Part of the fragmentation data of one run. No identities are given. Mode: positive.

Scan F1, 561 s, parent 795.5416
MZ,Relative intensity
795.5410,1000

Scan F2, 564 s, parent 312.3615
MZ,Relative intensity
312.3622,1000

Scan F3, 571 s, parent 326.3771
MZ,Relative intensity
325.0051,20
325.0952,43
326.0099,46
326.1088,234
326.2838,34
326.3768,1000

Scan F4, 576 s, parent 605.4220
MZ,Relative intensity
605.4217,1000

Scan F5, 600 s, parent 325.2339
MZ,Relative intensity
69.0698,8
81.0693,14
95.0852,24
109.1006,14
123.1162,9
135.1162,10
141.1265,8
247.2048,12
275.1998,19
293.2113,22
307.2047,8
325.2352,1000

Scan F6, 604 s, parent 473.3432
MZ,Relative intensity
472.3252,19
472.3920,8
473.2842,179
473.3427,1000

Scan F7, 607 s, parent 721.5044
MZ,Relative intensity
721.5040,1000

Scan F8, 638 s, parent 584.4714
MZ,Relative intensity
65.9527,471
83.9773,495
108.0059,536
131.9618,448
149.9939,519
184.0759,716
228.9931,511
270.2672,1000
283.7023,520
353.0164,520
438.2735,514
438.6685,503
462.0115,552
463.4725,491
518.8234,516
570.8983,518
576.9911,559

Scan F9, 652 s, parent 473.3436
MZ,Relative intensity
472.3679,204
473.3430,1000

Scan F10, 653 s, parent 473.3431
MZ,Relative intensity
109.1005,7
473.3426,1000

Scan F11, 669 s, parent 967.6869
MZ,Relative intensity
62.9884,17
79.0878,17
90.9594,17
98.0664,19
107.9021,17
141.0774,18
169.9733,19
176.2150,18
178.8426,17
250.7194,18
277.9803,17
413.9905,18
439.5179,20
885.6675,21
967.6887,1000

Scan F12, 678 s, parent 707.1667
MZ,Relative intensity
51.9647,19
89.0508,19
90.9471,21
108.1434,21
143.9314,19
147.9615,20
225.0080,21
226.9463,20
300.2677,21
300.7520,20
348.3710,19
363.7004,21
393.1281,20
474.7413,21
519.3585,46
591.1245,21
707.1662,1000

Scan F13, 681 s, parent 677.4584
MZ,Relative intensity
56.0338,29
84.0217,26
109.1008,33
127.9868,31
147.1639,29
152.0236,46
172.9194,29
195.0985,89
206.7547,27
211.0930,60
224.1509,28
227.1253,32
421.2160,115
423.9552,32
460.1293,29
489.3541,136
505.3444,88
677.4500,1000

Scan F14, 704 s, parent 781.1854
MZ,Relative intensity
86.9271,53
107.1428,60
124.0600,59
163.9262,56
192.1552,60
251.9808,63
253.0489,85
261.9769,64
306.0454,62
315.9257,68
365.7489,57
486.1622,63
556.8808,58
570.4788,55
583.0441,60
681.5803,53
727.7499,59
781.1834,1000

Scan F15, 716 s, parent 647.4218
MZ,Relative intensity
97.9409,10
263.2342,11
321.6876,11
347.1398,13
381.9739,10
403.2019,12
420.9628,10
423.1696,17
479.2328,210
535.2945,1000
551.6891,11
591.3568,923
627.5418,12

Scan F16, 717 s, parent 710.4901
MZ,Relative intensity
85.8870,33
150.8502,39
199.1683,115
203.2406,36
247.7843,36
276.2678,232
319.9540,35
439.1976,58
479.2336,260
495.2624,119
497.2430,352
535.2949,696
553.3056,383
591.3581,1000
609.3644,117
610.0566,35
647.4190,877
710.4932,128

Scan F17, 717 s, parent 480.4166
MZ,Relative intensity
69.9068,22
71.0851,90
78.0653,23
89.0598,44
98.9836,1000
108.9438,33
112.8410,20
116.9941,105
133.0854,25
142.9383,22
184.2068,21
191.1804,24
194.9378,21
331.1117,23
341.8954,38
468.7888,24

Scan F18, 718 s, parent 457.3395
MZ,Relative intensity
120.9655,732
138.9759,27
171.0134,17
233.0903,1000
251.1009,125
274.1173,22
345.2150,636
363.2257,63
386.2396,17

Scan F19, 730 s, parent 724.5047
MZ,Relative intensity
53.9049,44
58.0214,50
185.8403,50
215.9945,53
216.0470,44
325.8588,42
346.3604,50
376.1025,60
439.2029,138
495.2654,301
511.2585,1000
524.5267,43
551.3256,187
567.3223,901
572.9703,68
585.3270,80
623.3845,487
679.4387,56

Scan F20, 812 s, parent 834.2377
MZ,Relative intensity
91.0568,244
149.0444,164
167.0548,625
225.0422,285
239.0943,911
240.0950,244
241.0902,193
285.0077,213
299.0607,1000
300.0608,325
301.0585,442
344.9749,175
355.0683,861
356.0696,433
357.0672,564
359.0273,435
360.0273,164
361.0251,346

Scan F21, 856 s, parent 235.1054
MZ,Relative intensity
111.0531,157
113.9631,22
119.0845,14
131.9739,29
151.0384,490
175.0744,16
175.1108,19
179.1059,19
189.0901,22
189.1267,21
193.1213,16
207.1014,13
211.9277,22
217.0854,19
217.1218,25
217.1585,25
226.8927,35
235.1061,1000

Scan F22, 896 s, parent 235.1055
MZ,Relative intensity
111.0531,163
133.0995,11
151.0384,496
161.1310,11
175.0740,12
175.1111,26
175.1469,11
179.1055,11
189.0889,19
189.1258,16
189.1617,15
193.0843,15
193.1203,14
207.0995,14
217.0840,17
217.1214,24
217.1578,25
235.1062,1000

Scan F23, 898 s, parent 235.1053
MZ,Relative intensity
111.0532,173
147.0792,11
151.0385,475
161.0603,8
161.0954,11
175.0750,23
175.1111,19
175.1477,13
189.0907,16
189.1269,17
193.1217,12
207.1006,15
211.9261,10
217.0866,26
217.1201,25
217.1575,22
217.1956,9
235.1064,1000

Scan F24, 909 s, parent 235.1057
MZ,Relative intensity
111.0531,168
133.1007,14
147.1158,20
151.0384,464
151.0744,12
161.1320,22
175.0740,25
175.1105,21
175.1474,13
177.1265,13
189.0899,23
189.1261,17
193.0845,12
207.1008,24
217.0850,26
217.1221,24
217.1581,26
235.1061,1000

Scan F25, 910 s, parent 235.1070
MZ,Relative intensity
82.9950,17
111.0533,161
147.0791,18
147.1160,19
151.0385,511
161.0954,17
175.0743,38
175.1099,28
175.1468,24
179.1049,25
189.0886,23
189.1250,26
193.0843,23
207.0984,18
217.0842,33
217.1217,46
217.1591,45
235.1041,1000

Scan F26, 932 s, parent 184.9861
MZ,Relative intensity
82.9149,311
103.0833,275
116.9711,295
129.0695,568
132.9668,749
133.9733,322
139.9880,286
157.0641,589
157.1007,1000
161.9691,790
167.0695,337

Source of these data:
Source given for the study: environmental samples
MS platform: LTQ Orbitrap Elite
Run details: material: aerosol; site: Imperial Beach; setting: coastal air; latitude and longitude as deposited: 32.58 N, 117.13 W; method: LC-MS/MS positive mode, LTQ Orbitrap Elite
Title: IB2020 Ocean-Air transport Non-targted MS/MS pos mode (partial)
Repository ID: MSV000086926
